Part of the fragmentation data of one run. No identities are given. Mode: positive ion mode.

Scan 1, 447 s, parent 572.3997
MZ | norm. int.
117.092 | 469
135.103 | 226
157.122 | 290
175.130 | 510
255.159 | 428
292.208 | 224
305.243 | 536
313.204 | 306
313.295 | 304
331.222 | 230
369.344 | 221
371.234 | 480
389.252 | 999
447.288 | 902
448.308 | 221
487.325 | 290
490.012 | 230
503.322 | 361
505.316 | 405
551.520 | 288
552.525 | 418
563.379 | 720
569.401 | 248
569.462 | 507
569.535 | 875
569.865 | 434
570.294 | 248
570.540 | 474

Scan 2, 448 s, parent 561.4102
MZ | norm. int.
97.107 | 110
99.079 | 167
105.071 | 184
106.081 | 90
108.085 | 222
115.076 | 290
117.090 | 767
117.125 | 89
133.062 | 70
143.108 | 88
157.123 | 340
159.141 | 83
175.132 | 684
176.142 | 73
215.165 | 124
233.174 | 304
234.180 | 81
239.140 | 999
240.143 | 366
251.181 | 120
263.239 | 71
267.172 | 75
305.248 | 66
309.223 | 131
343.203 | 341
344.204 | 360
367.263 | 193
413.216 | 75
425.305 | 117
544.478 | 87
545.323 | 69
558.333 | 70
559.337 | 118
559.381 | 382
559.506 | 75
561.407 | 236

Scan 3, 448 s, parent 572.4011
MZ | norm. int.
115.079 | 242
117.039 | 173
117.092 | 999
157.120 | 186
175.131 | 581
233.174 | 564
251.184 | 138
255.163 | 299
266.138 | 133
273.170 | 158
291.158 | 172
291.231 | 137
313.197 | 491
319.262 | 163
331.215 | 312
332.217 | 295
369.358 | 249
371.240 | 126
387.243 | 128
389.247 | 507
390.254 | 224
429.281 | 223
445.269 | 226
447.288 | 631
503.324 | 282
505.330 | 397
506.335 | 281
553.497 | 129
561.362 | 390
563.382 | 351
569.357 | 256
569.531 | 481
569.859 | 248
570.362 | 179
570.529 | 420

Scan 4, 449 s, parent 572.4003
MZ | norm. int.
107.087 | 216
108.086 | 156
117.094 | 753
157.127 | 332
175.134 | 905
186.124 | 156
233.174 | 360
255.165 | 163
291.222 | 329
295.189 | 162
295.281 | 162
299.233 | 156
313.200 | 254
313.290 | 158
314.203 | 158
319.232 | 163
319.264 | 470
331.213 | 325
369.359 | 186
371.240 | 447
389.248 | 999
425.315 | 173
429.285 | 218
445.284 | 192
447.292 | 594
487.321 | 203
505.333 | 470
551.519 | 425
552.533 | 167
563.379 | 538
564.383 | 269
569.469 | 254
569.523 | 944
570.484 | 152
570.526 | 894

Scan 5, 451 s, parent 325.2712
MZ | norm. int.
99.068 | 115
109.101 | 126
117.033 | 99
133.101 | 61
151.121 | 40
152.150 | 72
177.173 | 89
179.102 | 64
184.134 | 51
225.193 | 48
230.040 | 35
245.049 | 34
247.241 | 59
255.173 | 69
271.124 | 96
285.275 | 58
310.305 | 140
311.285 | 73
323.207 | 110
325.271 | 999

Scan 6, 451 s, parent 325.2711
MZ | norm. int.
95.087 | 191
97.104 | 144
121.082 | 109
137.131 | 77
145.019 | 89
145.103 | 78
175.147 | 82
179.085 | 82
186.225 | 77
187.161 | 36
187.963 | 69
206.113 | 112
225.139 | 101
233.156 | 49
233.223 | 50
250.226 | 70
251.166 | 143
252.178 | 66
260.251 | 57
263.255 | 40
268.078 | 173
283.212 | 117
291.270 | 61
309.286 | 96
310.309 | 100
312.185 | 80
325.271 | 999

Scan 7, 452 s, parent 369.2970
MZ | norm. int.
110.099 | 50
113.076 | 27
116.065 | 41
116.967 | 37
138.124 | 35
147.120 | 102
151.156 | 43
153.126 | 43
159.980 | 37
163.155 | 47
167.032 | 40
187.149 | 38
189.169 | 35
193.156 | 36
197.104 | 37
200.126 | 33
203.154 | 31
213.094 | 23
237.102 | 52
247.238 | 37
256.299 | 22
263.273 | 30
265.848 | 15
269.899 | 45
277.080 | 33
297.260 | 38
311.125 | 47
326.237 | 36
335.253 | 39
341.179 | 30
369.296 | 999

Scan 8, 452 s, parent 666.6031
MZ | norm. int.
121.013 | 797
122.014 | 65
137.008 | 694
138.007 | 85
138.989 | 30
139.005 | 75
139.026 | 94
140.006 | 23
147.035 | 23
153.004 | 480
155.020 | 359
156.019 | 101
156.999 | 29
171.015 | 999
172.015 | 116
173.010 | 119
212.142 | 21
294.157 | 24
351.272 | 30
355.281 | 31
371.282 | 26
373.293 | 187
374.297 | 85
375.296 | 42
389.290 | 88
391.303 | 687
392.312 | 234
393.301 | 78
394.307 | 24
478.012 | 23
622.025 | 475
623.026 | 66
625.567 | 89
643.585 | 128
644.585 | 92
663.481 | 26

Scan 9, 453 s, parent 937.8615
MZ | norm. int.
164.986 | 113
165.977 | 27
166.987 | 29
179.002 | 297
180.000 | 58
180.980 | 41
181.981 | 40
194.997 | 181
196.000 | 38
197.014 | 134
198.011 | 66
198.986 | 40
199.008 | 56
210.993 | 64
213.008 | 158
214.004 | 56
214.989 | 54
229.002 | 166
230.001 | 59
233.043 | 24
247.010 | 28
257.031 | 31
417.264 | 26
431.285 | 63
433.270 | 32
435.279 | 192
436.284 | 52
449.297 | 46
450.307 | 42
451.284 | 70
463.284 | 70
464.261 | 31
495.328 | 28
687.544 | 30
934.653 | 30
937.861 | 999

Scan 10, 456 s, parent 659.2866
MZ | norm. int.
135.031 | 89
135.081 | 74
147.089 | 66
149.138 | 66
153.006 | 184
154.998 | 74
161.130 | 77
167.992 | 75
171.019 | 107
172.015 | 118
173.084 | 77
175.027 | 72
189.166 | 65
191.126 | 63
192.004 | 62
268.128 | 56
311.140 | 60
311.280 | 74
319.216 | 65
333.191 | 82
335.757 | 65
338.050 | 83
345.257 | 67
347.277 | 67
377.260 | 90
378.184 | 67
379.152 | 57
391.309 | 99
405.320 | 58
492.264 | 65
527.344 | 68
557.313 | 66
595.421 | 65
642.301 | 87
644.566 | 57
659.286 | 999

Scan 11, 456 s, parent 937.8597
MZ | norm. int.
164.985 | 100
179.001 | 244
179.996 | 38
180.983 | 58
182.992 | 33
194.998 | 205
195.995 | 68
196.973 | 50
196.990 | 61
197.010 | 139
198.988 | 29
210.993 | 68
213.011 | 66
214.986 | 94
229.001 | 246
230.002 | 62
230.997 | 92
233.000 | 65
247.011 | 41
297.111 | 28
387.108 | 35
398.312 | 28
417.260 | 53
435.281 | 175
436.280 | 51
437.274 | 72
449.292 | 82
450.311 | 31
451.300 | 44
465.269 | 30
493.336 | 30
506.299 | 31
523.257 | 29
704.878 | 29
935.546 | 36
937.867 | 999

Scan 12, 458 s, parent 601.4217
MZ | norm. int.
117.090 | 999
145.063 | 79
157.117 | 123
175.134 | 786
191.150 | 85
215.144 | 95
225.126 | 110
233.176 | 462
234.177 | 106
235.150 | 77
255.156 | 190
270.276 | 91
313.199 | 332
331.207 | 159
362.238 | 85
371.240 | 165
389.250 | 403
409.267 | 83
429.282 | 145
447.275 | 98
447.304 | 94
448.288 | 94
505.335 | 83
507.330 | 88
543.375 | 88
563.370 | 197
598.572 | 146
599.149 | 158
599.294 | 122
601.425 | 143

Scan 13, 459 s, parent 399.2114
MZ | norm. int.
123.116 | 161
123.134 | 135
133.972 | 161
135.100 | 116
136.112 | 462
137.095 | 110
147.116 | 236
150.094 | 184
150.125 | 119
151.099 | 142
152.114 | 158
155.081 | 98
155.101 | 106
156.131 | 101
179.135 | 104
189.105 | 106
194.120 | 107
199.143 | 101
210.152 | 127
216.995 | 119
221.130 | 125
232.130 | 107
233.225 | 109
236.131 | 107
244.075 | 135
247.048 | 119
286.191 | 153
296.301 | 147
344.214 | 102
355.169 | 107
381.359 | 135
382.401 | 113
396.375 | 122
397.291 | 332
397.395 | 102
399.210 | 999

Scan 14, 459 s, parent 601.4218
MZ | norm. int.
115.079 | 113
117.091 | 999
157.103 | 200
157.120 | 188
175.135 | 630
176.137 | 205
233.175 | 551
234.172 | 205
249.076 | 132
255.160 | 168
283.143 | 122
291.216 | 222
297.121 | 111
313.199 | 237
314.188 | 126
329.200 | 175
331.214 | 206
371.234 | 187
372.248 | 115
389.254 | 417
390.254 | 125
409.272 | 224
447.291 | 308
448.307 | 253
503.320 | 239
505.333 | 539
521.397 | 124
543.371 | 136
544.382 | 126
561.361 | 130
562.367 | 136
563.370 | 200
564.407 | 142
585.362 | 178
598.567 | 151
599.404 | 170

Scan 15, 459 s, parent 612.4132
MZ | norm. int.
117.092 | 15
118.095 | 10
139.074 | 8
145.102 | 8
158.127 | 10
165.102 | 9
171.015 | 10
175.129 | 33
176.126 | 9
181.161 | 9
185.128 | 12
244.173 | 9
270.088 | 9
282.219 | 12
283.262 | 12
313.201 | 17
319.139 | 9
331.210 | 17
356.268 | 10
389.244 | 12
433.310 | 10
447.287 | 13
487.320 | 8
505.324 | 15
558.050 | 8
563.386 | 9
571.169 | 24
595.427 | 10
595.544 | 14
609.351 | 15
610.377 | 24
612.414 | 999

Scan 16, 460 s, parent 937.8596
MZ | norm. int.
121.011 | 20
164.988 | 31
179.002 | 225
180.002 | 75
180.982 | 32
182.983 | 15
194.998 | 148
196.005 | 22
196.981 | 43
197.012 | 107
198.015 | 20
198.995 | 59
210.990 | 62
212.975 | 21
213.007 | 135
214.006 | 24
214.984 | 57
219.034 | 19
229.003 | 176
230.979 | 24
230.998 | 28
247.011 | 27
249.003 | 15
259.127 | 19
417.276 | 20
419.256 | 16
431.282 | 22
435.276 | 165
436.277 | 37
449.292 | 65
450.291 | 49
451.274 | 40
452.267 | 16
934.516 | 19
935.521 | 21
937.861 | 999

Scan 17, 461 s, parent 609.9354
MZ | norm. int.
115.081 | 251
117.142 | 155
125.062 | 174
157.105 | 166
175.133 | 370
188.103 | 164
193.126 | 163
198.105 | 194
211.104 | 180
233.176 | 542
244.159 | 161
273.169 | 183
283.147 | 204
283.263 | 999
291.221 | 160
307.273 | 171
313.207 | 180
329.167 | 156
359.293 | 182
387.240 | 210
389.254 | 288
390.254 | 247
433.293 | 174
436.201 | 177
445.281 | 232
447.300 | 501
470.340 | 164
487.314 | 164
505.339 | 452
563.380 | 185
571.170 | 359
607.340 | 770
608.361 | 357
608.422 | 235

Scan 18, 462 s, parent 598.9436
MZ | norm. int.
100.025 | 161
109.100 | 210
115.078 | 278
117.093 | 509
141.083 | 166
157.124 | 541
159.113 | 166
175.132 | 732
233.173 | 814
251.175 | 175
255.155 | 180
265.263 | 160
309.230 | 258
313.198 | 213
313.270 | 272
314.205 | 362
321.089 | 156
331.207 | 288
333.280 | 199
343.267 | 221
371.229 | 183
389.247 | 414
409.357 | 158
429.282 | 376
447.290 | 999
473.303 | 160
477.334 | 182
503.319 | 220
505.330 | 430
563.375 | 281
579.573 | 158
582.527 | 156
595.549 | 218
596.349 | 187
597.321 | 158

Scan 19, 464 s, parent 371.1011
MZ | norm. int.
105.070 | 45
133.015 | 35
147.069 | 23
149.044 | 79
151.024 | 56
157.101 | 22
167.058 | 43
169.036 | 64
225.044 | 35
248.986 | 33
250.971 | 107
251.968 | 26
265.021 | 88
266.999 | 999
267.136 | 21
268.001 | 272
268.979 | 190
269.985 | 55
279.973 | 22
281.053 | 284
282.051 | 69
283.033 | 145
284.041 | 30
285.011 | 990
286.012 | 162
287.008 | 103
299.030 | 23
299.064 | 408
300.062 | 97
301.056 | 33
303.020 | 47
305.016 | 23
339.041 | 23
355.069 | 124
356.062 | 41
357.069 | 35

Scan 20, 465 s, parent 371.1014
MZ | norm. int.
131.086 | 26
133.014 | 29
147.064 | 34
149.046 | 84
151.024 | 40
167.057 | 79
169.037 | 30
207.033 | 29
209.032 | 31
225.042 | 31
226.041 | 37
248.992 | 39
250.968 | 117
251.967 | 29
265.019 | 119
266.024 | 43
266.999 | 999
268.001 | 280
268.979 | 188
269.983 | 46
270.975 | 33
278.970 | 61
281.052 | 324
282.053 | 31
283.037 | 85
284.026 | 36
285.009 | 975
286.010 | 185
287.008 | 82
288.014 | 32
299.059 | 383
300.062 | 65
301.054 | 52
303.019 | 39
355.070 | 100
356.071 | 44

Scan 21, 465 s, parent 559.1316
MZ | norm. int.
207.030 | 43
208.037 | 28
209.033 | 20
223.065 | 96
224.066 | 46
225.061 | 112
226.042 | 33
227.042 | 61
229.021 | 13
239.143 | 66
240.147 | 18
241.146 | 14
266.999 | 46
268.998 | 41
269.995 | 19
281.051 | 20
282.049 | 48
283.052 | 69
284.050 | 23
285.008 | 41
286.013 | 22
287.009 | 40
288.005 | 23
299.063 | 64
300.061 | 57
301.061 | 72
302.060 | 24
305.016 | 15
355.069 | 26
356.072 | 39
357.068 | 122
358.068 | 49
373.105 | 22
374.096 | 17
557.404 | 24
559.132 | 999

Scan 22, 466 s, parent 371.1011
MZ | norm. int.
133.064 | 91
134.016 | 56
137.115 | 60
149.041 | 121
167.054 | 70
203.105 | 85
207.041 | 56
210.150 | 62
215.193 | 68
225.042 | 109
241.193 | 70
250.964 | 118
259.061 | 67
265.018 | 146
265.044 | 72
266.999 | 724
267.041 | 77
268.001 | 125
268.864 | 60
268.965 | 99
268.994 | 258
281.054 | 283
282.052 | 135
285.013 | 999
286.004 | 159
287.002 | 57
287.047 | 97
299.061 | 237
300.066 | 169
300.099 | 63
301.053 | 57
303.017 | 60
307.302 | 62
355.075 | 91
369.271 | 80
369.338 | 87

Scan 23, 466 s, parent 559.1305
MZ | norm. int.
118.083 | 109
207.030 | 56
209.037 | 64
223.063 | 66
224.072 | 34
225.029 | 53
225.058 | 84
226.058 | 35
227.041 | 45
227.093 | 29
228.039 | 46
245.152 | 31
255.215 | 29
267.122 | 36
268.996 | 69
270.007 | 29
281.060 | 35
282.056 | 38
283.053 | 44
285.007 | 88
286.011 | 59
299.057 | 74
300.061 | 41
301.061 | 90
302.065 | 44
303.061 | 37
355.070 | 32
356.072 | 40
357.065 | 76
358.064 | 51
359.065 | 38
365.211 | 30
402.224 | 34
556.205 | 42
557.394 | 36
559.130 | 999

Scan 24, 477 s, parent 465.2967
MZ | norm. int.
109.056 | 32
125.100 | 25
131.025 | 27
145.100 | 26
149.089 | 30
151.078 | 31
152.067 | 32
163.093 | 27
163.111 | 27
171.011 | 26
190.126 | 111
191.105 | 114
192.978 | 51
207.037 | 28
208.134 | 64
211.148 | 57
219.111 | 33
233.137 | 41
250.141 | 150
251.150 | 46
260.800 | 26
265.204 | 36
278.136 | 104
296.142 | 38
299.063 | 47
320.185 | 28
342.022 | 25
352.209 | 41
357.237 | 271
358.242 | 44
382.409 | 37
411.185 | 29
447.341 | 29
462.411 | 45
463.281 | 69
465.295 | 999

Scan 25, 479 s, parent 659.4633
MZ | norm. int.
117.090 | 958
157.123 | 124
161.129 | 127
175.131 | 999
176.148 | 147
186.126 | 139
195.148 | 143
202.170 | 123
219.176 | 259
233.174 | 637
239.145 | 209
269.137 | 125
313.196 | 209
321.130 | 180
331.213 | 204
333.279 | 159
343.209 | 122
371.241 | 206
389.255 | 479
429.287 | 284
447.292 | 173
503.317 | 244
505.342 | 140
639.428 | 268
640.425 | 145
643.585 | 268
656.482 | 150
657.309 | 131
657.358 | 151
657.408 | 294
657.427 | 304

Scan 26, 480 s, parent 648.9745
MZ | norm. int.
99.081 | 52
101.095 | 76
108.086 | 45
115.075 | 80
117.091 | 999
122.012 | 89
137.008 | 48
137.104 | 51
138.000 | 56
140.007 | 38
153.004 | 58
155.018 | 73
157.016 | 56
157.125 | 47
171.011 | 71
173.010 | 127
175.133 | 644
176.136 | 123
184.077 | 51
233.176 | 283
234.175 | 67
291.214 | 107
319.262 | 54
353.209 | 72
392.310 | 96
393.304 | 116
394.305 | 113
479.277 | 97
627.562 | 41
645.437 | 38
645.520 | 41
645.581 | 75
646.263 | 81
646.440 | 106
646.592 | 70
647.265 | 42

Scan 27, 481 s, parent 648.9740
MZ | norm. int.
108.084 | 146
115.075 | 272
117.091 | 994
123.011 | 121
137.008 | 96
138.008 | 74
145.101 | 60
153.004 | 105
157.124 | 62
171.017 | 87
172.023 | 61
173.013 | 85
175.133 | 999
176.137 | 249
184.073 | 104
233.175 | 644
234.175 | 97
251.182 | 121
291.213 | 217
298.173 | 62
309.221 | 116
319.252 | 118
320.301 | 123
375.289 | 76
393.302 | 242
394.307 | 114
479.274 | 255
645.437 | 68
646.263 | 159
646.440 | 100
646.594 | 88
647.258 | 186
647.338 | 56
647.384 | 66
647.423 | 151
647.457 | 110

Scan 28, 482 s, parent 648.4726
MZ | norm. int.
99.075 | 45
101.096 | 107
115.075 | 193
117.091 | 999
121.016 | 80
122.016 | 82
123.009 | 87
137.011 | 94
138.006 | 44
139.004 | 91
153.004 | 83
154.002 | 43
157.017 | 64
157.121 | 142
171.015 | 122
173.012 | 101
175.134 | 669
176.139 | 115
233.175 | 395
281.143 | 48
291.215 | 106
309.228 | 50
319.261 | 68
320.296 | 44
376.294 | 70
391.306 | 80
392.306 | 140
393.306 | 154
394.315 | 62
479.281 | 61
627.579 | 58
644.577 | 48
645.447 | 124
645.592 | 205
646.433 | 100
646.589 | 78

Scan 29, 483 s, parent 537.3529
MZ | norm. int.
143.107 | 29
150.132 | 26
165.055 | 66
183.060 | 21
184.071 | 25
185.145 | 22
190.126 | 30
203.142 | 24
211.059 | 27
211.075 | 31
213.082 | 21
236.171 | 28
250.145 | 24
267.000 | 25
280.128 | 31
282.306 | 24
284.025 | 21
285.007 | 32
316.065 | 24
319.172 | 22
319.225 | 28
341.254 | 37
341.783 | 52
349.201 | 24
351.275 | 25
362.262 | 23
363.177 | 31
365.189 | 21
419.243 | 29
421.266 | 34
423.200 | 45
475.340 | 24
477.316 | 23
535.335 | 112
535.382 | 40
537.355 | 999

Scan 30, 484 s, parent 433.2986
MZ | norm. int.
107.092 | 92
137.008 | 202
153.052 | 86
154.004 | 90
164.988 | 325
165.019 | 81
167.991 | 99
179.003 | 999
180.006 | 147
180.979 | 170
182.993 | 100
192.980 | 97
194.997 | 684
196.000 | 132
196.975 | 235
197.012 | 598
198.010 | 263
198.995 | 380
199.991 | 100
203.053 | 81
210.992 | 200
213.006 | 579
214.989 | 229
215.989 | 149
229.000 | 460
230.001 | 113
233.006 | 104
247.011 | 131
249.072 | 107
263.107 | 103
265.073 | 151
284.085 | 87
333.173 | 102
431.292 | 100
431.349 | 90
433.294 | 97

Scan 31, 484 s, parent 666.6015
MZ | norm. int.
104.984 | 43
117.093 | 85
119.000 | 47
121.013 | 646
122.013 | 90
122.997 | 67
137.009 | 571
138.012 | 39
138.992 | 53
153.004 | 387
154.001 | 102
155.020 | 223
171.014 | 631
172.016 | 48
173.012 | 53
175.133 | 51
313.196 | 37
373.295 | 330
374.295 | 125
389.247 | 39
389.286 | 50
390.254 | 33
391.304 | 999
392.307 | 231
393.301 | 89
407.299 | 63
447.294 | 67
505.329 | 38
622.023 | 150
625.572 | 183
626.570 | 72
643.580 | 265
644.584 | 186
645.585 | 69
663.452 | 38
664.431 | 31

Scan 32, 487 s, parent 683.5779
MZ | norm. int.
121.013 | 66
132.103 | 66
137.008 | 88
137.134 | 71
153.007 | 80
155.016 | 128
168.075 | 73
171.012 | 77
177.048 | 71
193.122 | 64
215.144 | 95
243.127 | 65
245.154 | 59
257.159 | 56
295.160 | 77
340.189 | 78
341.281 | 75
350.279 | 125
351.279 | 64
353.284 | 999
354.292 | 293
367.299 | 65
374.301 | 59
379.198 | 63
391.304 | 62
423.193 | 88
425.228 | 74
445.183 | 86
493.365 | 59
497.360 | 66
591.365 | 62
679.442 | 79
680.449 | 299
680.767 | 64
681.275 | 131
681.456 | 136

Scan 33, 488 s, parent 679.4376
MZ | norm. int.
97.063 | 35
109.066 | 42
117.090 | 85
154.012 | 28
175.132 | 91
197.082 | 66
213.005 | 31
221.115 | 31
231.208 | 35
233.176 | 59
235.092 | 57
251.102 | 30
302.288 | 34
305.215 | 41
341.268 | 48
341.783 | 35
350.280 | 59
353.217 | 28
353.284 | 168
383.233 | 30
402.226 | 41
423.201 | 149
469.355 | 50
491.336 | 118
492.344 | 61
505.352 | 101
515.444 | 29
515.922 | 30
604.346 | 29
619.423 | 31
641.399 | 29
648.390 | 30
676.449 | 31
677.422 | 168
677.526 | 62
679.440 | 999

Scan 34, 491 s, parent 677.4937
MZ | norm. int.
97.064 | 29
99.082 | 42
101.094 | 33
115.077 | 163
117.091 | 999
118.097 | 57
137.105 | 53
146.114 | 45
157.123 | 102
175.133 | 606
176.136 | 93
211.093 | 52
233.175 | 351
234.175 | 44
251.185 | 44
265.144 | 53
275.131 | 41
291.217 | 35
293.141 | 53
309.231 | 69
311.147 | 44
347.298 | 38
349.267 | 66
350.281 | 57
367.268 | 70
399.252 | 30
406.182 | 36
407.300 | 33
408.310 | 40
425.300 | 58
541.389 | 45
617.394 | 157
619.403 | 39
674.456 | 29
675.435 | 50
675.501 | 53

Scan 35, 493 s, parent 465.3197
MZ | norm. int.
131.043 | 77
139.114 | 78
141.052 | 44
142.058 | 77
142.084 | 70
147.103 | 61
149.100 | 44
153.134 | 72
159.069 | 53
163.074 | 73
180.035 | 46
183.076 | 51
185.189 | 81
191.113 | 50
196.112 | 50
201.075 | 82
215.038 | 73
241.069 | 59
270.252 | 41
281.054 | 73
282.043 | 54
285.013 | 49
296.210 | 73
297.231 | 59
299.078 | 73
353.188 | 135
353.233 | 41
381.360 | 40
382.287 | 49
382.404 | 57
427.297 | 78
462.364 | 59
462.414 | 57
463.315 | 339
463.401 | 84
465.315 | 999

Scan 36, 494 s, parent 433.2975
MZ | norm. int.
135.114 | 85
150.086 | 54
164.987 | 653
165.027 | 86
165.992 | 91
179.001 | 999
180.004 | 210
180.982 | 303
181.993 | 64
182.981 | 177
184.991 | 55
192.982 | 67
194.996 | 758
196.001 | 148
196.975 | 336
197.011 | 458
197.977 | 64
198.014 | 104
198.991 | 341
210.991 | 358
211.987 | 68
213.009 | 475
214.006 | 127
214.985 | 212
228.999 | 572
230.002 | 95
230.999 | 67
232.995 | 66
248.993 | 57
249.078 | 257
250.085 | 60
251.049 | 88
263.101 | 77
279.088 | 56
281.103 | 76
433.299 | 183

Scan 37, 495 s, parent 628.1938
MZ | norm. int.
121.014 | 49
137.008 | 28
149.045 | 78
155.022 | 30
171.014 | 71
207.032 | 133
223.064 | 452
224.064 | 56
225.042 | 225
226.046 | 80
267.000 | 244
268.000 | 44
281.053 | 252
282.052 | 88
283.049 | 58
285.010 | 342
286.010 | 55
287.010 | 58
297.083 | 50
299.062 | 347
300.062 | 59
301.059 | 35
341.018 | 148
342.020 | 46
343.020 | 33
355.069 | 999
356.069 | 313
357.069 | 177
359.030 | 151
360.028 | 31
361.027 | 35
371.101 | 154
372.101 | 55
373.088 | 40
429.089 | 110
445.119 | 29

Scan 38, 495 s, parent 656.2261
MZ | norm. int.
119.050 | 269
135.031 | 208
147.070 | 186
162.132 | 179
167.059 | 327
207.039 | 167
211.061 | 331
223.076 | 205
225.048 | 165
228.088 | 165
238.075 | 237
243.117 | 228
256.088 | 285
285.010 | 413
298.135 | 179
298.246 | 186
311.293 | 240
312.140 | 390
315.147 | 182
317.105 | 194
333.157 | 310
355.070 | 999
356.076 | 206
357.079 | 297
368.210 | 440
444.286 | 193
449.203 | 169
467.369 | 222
603.408 | 169
627.471 | 798
631.421 | 220
653.465 | 392
653.562 | 230
654.429 | 343
654.489 | 408
654.561 | 288

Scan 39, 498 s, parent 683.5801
MZ | norm. int.
95.090 | 32
111.080 | 31
115.089 | 33
121.099 | 43
137.009 | 30
145.102 | 37
153.005 | 92
161.128 | 34
171.012 | 48
171.096 | 30
173.019 | 39
205.044 | 41
234.149 | 51
243.089 | 33
255.029 | 31
265.265 | 38
289.158 | 29
298.307 | 30
315.261 | 36
330.228 | 33
338.337 | 36
342.771 | 35
346.218 | 29
350.271 | 34
350.769 | 39
353.287 | 999
354.290 | 167
355.287 | 39
355.745 | 30
369.288 | 41
389.282 | 38
391.306 | 58
626.604 | 35
643.440 | 30
646.542 | 33
681.268 | 79

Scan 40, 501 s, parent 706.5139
MZ | norm. int.
99.080 | 39
100.085 | 51
109.091 | 46
115.074 | 141
117.091 | 812
118.096 | 41
146.107 | 42
157.120 | 57
159.136 | 41
175.133 | 999
176.136 | 64
184.074 | 195
185.076 | 50
215.163 | 40
233.173 | 595
234.180 | 130
251.184 | 70
291.217 | 76
292.218 | 78
331.294 | 44
349.258 | 70
360.319 | 41
367.266 | 37
375.307 | 44
376.318 | 65
377.292 | 44
378.328 | 41
380.344 | 44
453.329 | 41
541.241 | 48
703.443 | 49
703.492 | 70
703.539 | 37
704.490 | 52
704.536 | 60
706.517 | 44

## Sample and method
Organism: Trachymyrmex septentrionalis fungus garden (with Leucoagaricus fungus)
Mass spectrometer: maXis
Sample: extract: dichloromethane-methanol 2:1; latitude and longitude as deposited: 33.08 N, 81.77 W; setting: Georgia (colony collection site); health: healthy; method: UPLC C18 reversed phase, maXis Q-TOF, ESI positive; material: fungus garden
Title: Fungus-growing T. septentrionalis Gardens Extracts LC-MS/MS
